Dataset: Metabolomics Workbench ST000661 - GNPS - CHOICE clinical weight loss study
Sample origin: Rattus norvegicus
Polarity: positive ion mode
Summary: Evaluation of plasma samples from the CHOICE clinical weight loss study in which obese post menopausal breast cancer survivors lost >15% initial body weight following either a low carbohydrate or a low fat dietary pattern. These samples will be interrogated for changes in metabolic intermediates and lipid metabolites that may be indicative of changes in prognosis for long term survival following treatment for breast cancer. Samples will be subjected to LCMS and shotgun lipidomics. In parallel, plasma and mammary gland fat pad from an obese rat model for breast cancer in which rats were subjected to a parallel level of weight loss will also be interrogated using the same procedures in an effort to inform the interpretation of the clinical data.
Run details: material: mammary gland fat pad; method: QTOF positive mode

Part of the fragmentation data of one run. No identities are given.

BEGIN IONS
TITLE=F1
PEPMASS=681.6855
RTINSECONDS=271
343.2635 41
344.3505 999
344.3780 77
383.2368 44
384.2509 22
487.3532 22
491.3594 25
491.3807 25
492.3770 54
646.4739 57
664.4944 45
681.6915 245
END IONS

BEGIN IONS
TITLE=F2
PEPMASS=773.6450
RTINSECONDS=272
184.0747 212
185.0772 25
376.2917 100
436.3122 999
572.4056 27
597.3495 21
685.4324 75
685.4578 27
755.4948 25
755.5203 60
773.6437 583
END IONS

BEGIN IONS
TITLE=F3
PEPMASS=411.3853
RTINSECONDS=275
109.1022 166
127.1116 40
217.0177 999
393.3699 56
END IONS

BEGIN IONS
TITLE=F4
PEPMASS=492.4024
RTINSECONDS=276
140.0714 33
153.0560 61
161.0958 44
167.0708 45
181.0465 75
195.0363 112
195.0638 49
205.1245 20
209.0759 30
251.1263 44
270.2372 69
363.1962 40
387.3251 69
390.9704 28
391.2661 28
401.3432 70
419.2674 57
419.3452 53
429.3440 29
447.3484 859
447.3843 30
474.3924 30
492.4021 999
END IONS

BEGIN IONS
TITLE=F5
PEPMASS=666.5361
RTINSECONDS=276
147.1175 23
159.1161 19
161.1298 21
179.1494 20
195.0351 17
197.0808 76
227.1294 97
229.1462 46
237.1148 45
263.2354 21
269.1748 18
277.2146 47
293.2150 27
294.2144 36
337.2739 255
338.2793 17
351.2547 192
435.3488 38
472.3985 67
491.3745 400
507.3618 23
515.4009 44
515.4193 34
517.3969 32
529.7433 18
531.4075 656
595.4770 30
613.4851 548
631.4267 19
631.4948 524
648.4692 19
648.5332 33
649.4296 45
649.4565 73
649.4910 28
666.5316 999
END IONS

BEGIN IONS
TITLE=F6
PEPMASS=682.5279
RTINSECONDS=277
109.1007 11
155.1087 23
217.0198 56
227.1274 61
229.1461 40
267.1581 20
335.2624 9
337.2757 123
351.2542 69
353.2665 23
383.2414 47
385.2612 12
435.3474 29
467.3788 10
470.3384 37
489.3698 11
491.3841 73
493.3924 45
507.3727 33
515.4105 29
529.3920 8
531.4014 17
533.3834 14
547.3976 59
613.4821 170
622.3132 15
629.4885 21
631.4943 97
631.5245 14
637.3085 9
641.4299 12
647.4833 42
664.5043 39
664.5400 10
665.5112 9
682.5258 999
END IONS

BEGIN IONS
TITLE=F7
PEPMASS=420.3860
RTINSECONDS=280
55.0621 34
57.0757 167
71.0873 553
72.0914 32
85.1026 342
86.1070 78
86.1207 99
89.0707 101
127.1466 314
128.1512 302
133.0892 70
149.0226 838
150.0282 545
151.0956 112
153.0570 113
154.0566 208
255.2158 122
275.1619 475
276.1662 360
284.9764 103
293.1761 169
294.1719 157
294.1872 78
294.2029 52
319.1929 109
325.0424 55
367.3400 277
384.3423 30
392.3621 30
402.3482 61
403.3772 999
420.3811 634
END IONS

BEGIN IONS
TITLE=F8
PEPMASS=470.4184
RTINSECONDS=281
203.0309 51
204.0314 66
226.2194 21
227.2188 32
270.2447 999
288.2523 24
421.3887 44
END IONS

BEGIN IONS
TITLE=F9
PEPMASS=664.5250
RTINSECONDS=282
107.0883 27
184.0739 49
218.0201 39
223.0482 69
224.0542 39
272.2090 43
281.1222 33
293.2076 190
335.1767 72
336.1767 60
337.2753 264
351.2267 25
367.2461 186
453.1114 28
454.1285 196
470.3354 57
491.3635 44
509.1829 119
510.1858 280
511.1855 67
538.4139 46
566.2570 243
567.2504 125
567.2714 30
621.3087 33
622.3157 426
622.3499 66
623.3198 843
629.4791 999
643.2921 544
646.4932 134
647.4709 84
END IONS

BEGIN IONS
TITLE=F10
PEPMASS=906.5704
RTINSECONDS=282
116.9685 6
125.0014 7
184.0732 131
195.0361 32
600.5096 8
622.4069 167
668.4123 95
682.4278 12
732.9976 7
733.0338 5
740.4385 46
754.4568 10
871.5769 8
888.6096 6
903.7195 8
906.5764 999
END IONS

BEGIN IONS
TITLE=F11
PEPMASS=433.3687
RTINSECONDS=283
113.0590 21
150.1427 49
155.0696 795
167.0713 34
195.0386 130
196.0364 56
391.3482 40
415.3608 305
433.3718 999
END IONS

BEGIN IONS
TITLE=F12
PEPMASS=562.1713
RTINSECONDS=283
311.0091 29
329.0150 72
389.0529 999
407.0635 61
451.0609 25
467.1013 683
562.1669 131
END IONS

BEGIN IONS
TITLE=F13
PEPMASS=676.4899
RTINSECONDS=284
171.1066 41
184.0747 272
557.1628 56
616.1779 774
616.2004 29
616.2877 79
659.5026 61
676.4882 999
END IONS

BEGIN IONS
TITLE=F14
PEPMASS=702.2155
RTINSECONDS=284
73.0492 34
147.0661 30
149.0450 26
207.0328 82
221.0840 21
223.0639 246
267.0002 213
281.0522 331
297.0834 169
315.0953 47
324.9883 22
341.0197 491
355.0721 999
359.0296 30
371.1032 927
415.0376 23
429.0900 708
445.1223 635
463.1331 33
503.1104 30
519.1409 62
651.1435 34
667.1796 203
685.1889 33
702.2173 858
END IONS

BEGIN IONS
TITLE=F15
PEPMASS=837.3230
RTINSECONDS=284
217.0179 283
643.2952 971
837.3223 999
END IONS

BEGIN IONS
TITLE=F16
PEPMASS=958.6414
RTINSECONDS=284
279.1234 12
337.2738 27
338.3392 100
339.2962 17
509.1812 41
509.2188 31
621.3111 504
643.2869 29
643.3033 50
652.5386 23
764.5142 19
873.5303 14
897.5975 21
940.6340 46
958.6533 999
END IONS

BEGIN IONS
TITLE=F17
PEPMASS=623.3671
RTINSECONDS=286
215.1448 35
216.1459 36
217.1508 33
223.0523 125
224.0554 116
225.0584 47
271.2070 53
272.2097 64
273.2118 68
279.1146 89
280.1198 123
281.1218 78
335.1781 53
336.1813 110
337.1851 91
398.0669 42
399.0662 47
434.1589 56
435.1610 48
453.1244 66
454.1275 177
455.1294 237
509.1868 58
510.1900 449
511.1928 999
566.2513 163
567.2549 673
621.3358 39
END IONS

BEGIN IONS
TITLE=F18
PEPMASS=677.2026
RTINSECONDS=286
433.1644 152
616.1757 408
617.1819 999
END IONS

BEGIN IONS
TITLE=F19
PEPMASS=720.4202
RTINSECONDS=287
100.1140 106
184.0734 74
185.0770 51
355.0708 12
364.2788 24
368.1078 6
402.2907 6
459.2112 20
509.1839 7
621.3207 92
702.4944 16
702.5262 58
720.4180 999
END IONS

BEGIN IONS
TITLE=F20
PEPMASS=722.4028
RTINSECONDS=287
102.0929 59
102.1276 75
129.0588 22
131.0869 31
201.1724 49
267.2097 32
347.2216 73
359.2627 194
364.2648 119
433.1512 31
460.9615 42
509.1828 108
565.2715 23
581.4843 89
611.0531 24
615.0627 49
621.3132 947
621.3455 48
704.5391 39
720.1462 53
722.4032 999
END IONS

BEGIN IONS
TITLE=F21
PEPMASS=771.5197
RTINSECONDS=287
184.0744 21
337.2751 808
337.3116 38
430.0843 19
477.3530 20
599.4989 50
683.4677 24
735.4880 34
753.4951 97
753.5413 63
771.5287 999
END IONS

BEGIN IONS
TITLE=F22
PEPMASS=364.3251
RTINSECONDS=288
81.0728 89
179.1536 53
223.1716 89
263.2014 129
347.2993 535
364.3248 999
END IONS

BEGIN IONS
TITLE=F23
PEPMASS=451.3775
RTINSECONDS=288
57.0737 76
57.0834 83
59.0663 150
71.0887 123
85.0999 115
113.1389 150
119.0939 68
127.0838 71
151.0762 349
163.0753 126
165.0902 323
177.0946 226
179.1047 163
181.0884 84
187.0356 368
191.1059 65
193.1197 65
195.0993 131
201.1316 67
205.1207 168
209.1250 136
219.1345 93
221.1542 93
243.1737 220
247.1677 184
251.1653 368
265.1813 111
275.2050 104
279.1989 340
293.2136 107
307.2278 206
321.2432 168
335.2565 157
391.3186 382
391.3510 170
451.3804 999
END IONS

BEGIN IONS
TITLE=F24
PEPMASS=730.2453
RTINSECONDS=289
281.0497 26
355.0599 20
670.4715 27
730.2443 999
END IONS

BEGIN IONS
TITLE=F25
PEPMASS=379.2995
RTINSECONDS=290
55.0547 7
69.0780 24
143.1613 70
145.0988 35
149.0228 356
154.9404 36
158.0665 24
173.0955 96
187.1127 53
199.1095 41
267.1800 24
379.3014 999
END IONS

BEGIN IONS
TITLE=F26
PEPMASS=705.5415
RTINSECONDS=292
59.0646 62
184.0732 45
185.0757 26
195.0364 32
223.0644 39
225.0648 26
267.9965 21
268.9932 42
281.0519 27
282.0609 22
283.0500 39
297.0800 22
313.2773 28
342.0196 35
343.0170 66
344.0131 49
355.0746 45
356.0715 109
357.0750 48
358.0704 41
371.1013 41
372.0989 69
373.1063 67
374.1015 37
430.0890 47
431.0905 63
432.0963 22
445.1444 41
446.1213 71
447.1143 58
448.1188 56
511.3919 39
533.4097 31
670.1771 44
688.2017 34
705.5406 999
END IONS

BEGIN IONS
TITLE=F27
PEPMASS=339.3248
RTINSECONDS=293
57.0744 999
69.0717 247
71.0908 721
83.0875 203
84.0823 613
95.0874 217
97.1034 403
109.1027 78
123.1183 495
135.1157 259
145.1037 134
210.1176 108
256.9631 476
267.2675 998
267.2799 243
279.0149 124
279.1115 124
322.3372 400
END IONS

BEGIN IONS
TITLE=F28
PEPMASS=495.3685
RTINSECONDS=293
125.0592 141
153.0543 181
157.0515 27
169.0499 25
195.0979 22
323.3325 21
363.3287 37
375.3267 38
381.3373 34
381.3547 45
391.0222 23
391.3545 106
399.3350 39
418.0308 24
419.3542 999
419.3865 31
421.3729 72
435.3470 89
461.3490 33
477.3620 85
495.3731 739
END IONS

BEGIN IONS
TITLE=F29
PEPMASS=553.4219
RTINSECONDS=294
59.0645 108
59.0731 24
377.2386 135
391.3277 27
417.3417 82
446.3748 28
463.3764 101
464.3823 43
471.3220 29
477.3959 29
493.3191 60
512.4419 15
535.4487 233
553.4142 999
END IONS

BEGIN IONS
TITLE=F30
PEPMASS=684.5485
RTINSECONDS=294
59.0653 30
109.1049 15
171.1001 11
193.1232 13
227.1292 112
229.1463 17
265.2526 21
277.2177 20
293.2113 9
339.2895 116
339.3170 10
351.2553 50
367.2460 10
383.2464 20
384.2448 44
385.2511 26
393.2622 25
437.3646 12
467.3713 25
493.3922 44
494.3927 39
495.3936 97
509.3851 47
517.4318 25
543.4484 16
549.4138 87
605.4796 11
615.5031 167
624.3255 18
631.4841 9
631.5012 20
633.5120 59
643.2968 111
666.5269 23
682.3026 9
684.5432 999
END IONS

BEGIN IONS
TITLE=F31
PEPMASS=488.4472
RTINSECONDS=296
147.1177 25
151.0746 50
163.0714 61
165.0911 178
177.0864 36
178.0940 55
185.1350 37
189.0912 52
190.0966 38
191.1025 28
192.1062 28
203.1048 94
203.1203 29
204.1103 78
206.1225 39
217.1241 75
220.1443 40
231.1315 47
232.1482 42
327.2503 80
376.2089 79
386.3502 40
400.3576 82
403.2885 27
428.3620 732
446.3769 419
447.2771 87
453.3585 51
470.3697 999
488.4488 482
END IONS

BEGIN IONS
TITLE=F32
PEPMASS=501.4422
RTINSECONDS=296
59.0636 591
59.0784 81
111.1209 93
193.1222 73
215.1757 26
378.3499 137
387.2887 104
406.3366 142
457.3629 113
483.3723 77
483.4189 77
501.4432 999
END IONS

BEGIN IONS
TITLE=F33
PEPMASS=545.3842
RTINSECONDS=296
259.1328 38
441.3744 107
467.3525 65
485.3625 999
485.4012 52
485.6949 35
512.3751 53
527.3373 27
527.3765 63
545.3896 625
END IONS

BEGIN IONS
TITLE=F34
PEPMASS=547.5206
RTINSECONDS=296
165.0904 61
173.1339 19
175.0759 39
177.0870 26
210.1850 431
217.1272 22
227.2111 141
399.3817 29
427.3579 148
445.3641 251
465.3679 11
487.3874 145
547.5200 999
END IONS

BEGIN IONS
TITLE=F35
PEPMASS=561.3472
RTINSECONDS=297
153.0919 10
251.0584 13
277.0344 14
363.2601 126
445.3681 171
457.3433 47
465.2994 24
483.3132 79
499.3358 6
501.3286 233
501.3758 25
543.3282 86
543.3507 73
559.5678 26
561.3495 999
END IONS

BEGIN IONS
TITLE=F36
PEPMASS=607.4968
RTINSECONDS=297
171.1001 61
227.1289 62
259.2134 23
277.2181 133
313.2728 189
313.3011 38
351.2530 319
352.2428 47
399.3718 29
411.3623 51
483.3584 24
487.3135 24
491.4257 55
547.3623 42
566.3134 25
589.2281 35
589.4848 999
590.4673 65
605.5129 26
607.4954 678
END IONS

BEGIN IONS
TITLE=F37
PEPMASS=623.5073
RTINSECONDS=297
57.0779 10
59.0631 18
95.0901 11
105.0730 25
119.0831 8
121.1016 6
131.0880 6
133.1072 9
161.0977 10
161.1323 10
171.1203 15
195.0316 8
195.0432 5
269.2238 6
275.2008 11
286.2514 13
293.2108 38
313.2737 77
337.2744 76
367.2491 21
367.2655 13
369.3495 15
429.4043 12
445.3711 16
465.3846 16
467.3800 29
485.3173 12
485.3375 21
510.1950 17
535.4039 13
545.3553 77
545.3774 13
563.3620 111
588.4830 67
605.4758 168
623.5016 999
END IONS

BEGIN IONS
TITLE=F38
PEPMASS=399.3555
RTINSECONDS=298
57.0745 13
71.0905 20
83.0528 27
85.1016 51
93.0690 10
101.0624 25
107.0844 10
111.0462 25
129.0522 124
137.0733 6
157.1048 8
171.1151 26
173.1274 42
174.1047 9
199.0736 30
201.1256 24
255.1970 181
273.2063 5
279.0292 33
303.3090 23
321.3358 12
339.0436 31
339.3398 24
357.3623 13
381.3556 104
399.3612 999
END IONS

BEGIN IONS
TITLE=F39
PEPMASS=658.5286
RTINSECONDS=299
116.9679 91
195.0356 999
196.0396 209
227.1280 53
277.2204 35
313.2750 96
351.2499 66
411.3473 44
467.3671 38
491.4126 46
523.3930 25
589.4811 156
658.5256 397
END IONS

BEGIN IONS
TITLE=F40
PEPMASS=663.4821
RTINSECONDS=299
195.0352 35
198.0566 8
201.0471 65
203.0320 16
217.0149 47
219.0569 8
223.1343 17
335.2531 5
351.2502 27
401.9901 34
407.2783 63
451.3742 30
469.3309 116
469.3698 12
469.3901 28
469.4064 19
477.3461 25
478.0506 59
490.0813 25
519.3713 39
522.4431 7
575.3884 133
575.4135 14
645.4658 36
661.5031 22
663.4840 999
END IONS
